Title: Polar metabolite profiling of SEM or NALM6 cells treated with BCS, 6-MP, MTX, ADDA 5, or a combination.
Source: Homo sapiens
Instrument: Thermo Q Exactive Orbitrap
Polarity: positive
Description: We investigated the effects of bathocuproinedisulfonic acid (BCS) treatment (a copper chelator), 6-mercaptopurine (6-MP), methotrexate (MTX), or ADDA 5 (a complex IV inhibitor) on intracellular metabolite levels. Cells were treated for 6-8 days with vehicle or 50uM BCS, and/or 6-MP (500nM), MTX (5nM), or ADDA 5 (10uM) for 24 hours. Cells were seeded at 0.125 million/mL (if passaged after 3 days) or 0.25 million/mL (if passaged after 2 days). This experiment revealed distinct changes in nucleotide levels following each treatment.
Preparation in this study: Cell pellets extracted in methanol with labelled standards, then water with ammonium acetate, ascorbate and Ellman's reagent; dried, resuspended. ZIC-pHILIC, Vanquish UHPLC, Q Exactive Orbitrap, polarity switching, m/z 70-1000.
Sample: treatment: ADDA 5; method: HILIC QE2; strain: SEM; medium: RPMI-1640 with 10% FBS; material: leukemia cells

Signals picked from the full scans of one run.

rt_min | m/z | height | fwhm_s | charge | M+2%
7.32 | 452.075 | 1.5e6 | 10 | 1 | -
7.32 | 538.004 | 1.5e6 | 10 | 1 | -
7.32 | 344.108 | 1.3e6 | 15 | 1 | -
7.32 | 213.087 | 1.2e6 | 13 | - | -
7.32 | 454.055 | 1.1e6 | 12 | 1 | -
7.32 | 116.074 | 1.1e6 | 15 | 1 | 77
7.32 | 277.102 | 1.0e6 | 12 | - | -
7.32 | 415.097 | 1.0e6 | 13 | 1 | -
7.32 | 201.087 | 1.0e6 | 60 | - | -
7.32 | 199.071 | 9.4e5 | 13 | - | -
7.32 | 305.097 | 9.2e5 | 15 | - | -
7.32 | 399.102 | 8.8e5 | 15 | 1 | -
7.32 | 385.087 | 7.6e5 | 13 | 1 | -
7.32 | 149.071 | 7.4e5 | 15 | - | -
7.32 | 371.053 | 6.3e5 | 7 | - | -
7.32 | 343.113 | 5.3e5 | 15 | - | -
7.32 | 417.113 | 4.5e5 | 15 | - | -
7.32 | 190.107 | 4.5e5 | 13 | - | -
7.32 | 386.118 | 4.4e5 | 15 | - | -
7.32 | 415.080 | 4.4e5 | 15 | - | -
7.32 | 137.034 | 4.2e5 | 10 | - | -
7.32 | 308.097 | 4.1e5 | 19 | - | -
7.32 | 297.107 | 4.1e5 | 10 | - | -
7.32 | 468.124 | 3.6e5 | 13 | - | -
7.32 | 391.097 | 3.6e5 | 16 | - | -
7.32 | 165.066 | 3.6e5 | 18 | - | -
7.32 | 325.102 | 3.5e5 | 9 | - | -
7.32 | 181.061 | 3.4e5 | 18 | - | -
7.32 | 391.134 | 3.3e5 | 16 | - | -
7.32 | 307.085 | 3.1e5 | 12 | - | -
7.32 | 369.092 | 3.0e5 | 13 | - | -
7.32 | 116.077 | 2.9e5 | 20 | - | -
7.32 | 233.065 | 2.9e5 | 12 | - | -
7.32 | 214.032 | 2.9e5 | 12 | - | -
7.32 | 317.086 | 2.9e5 | 10 | - | -
7.32 | 329.060 | 2.8e5 | 10 | - | -
7.32 | 434.128 | 2.8e5 | 10 | - | -
7.32 | 244.093 | 2.7e5 | 15 | - | -
7.32 | 356.107 | 2.6e5 | 13 | - | -
7.32 | 187.108 | 2.6e5 | 9 | - | -
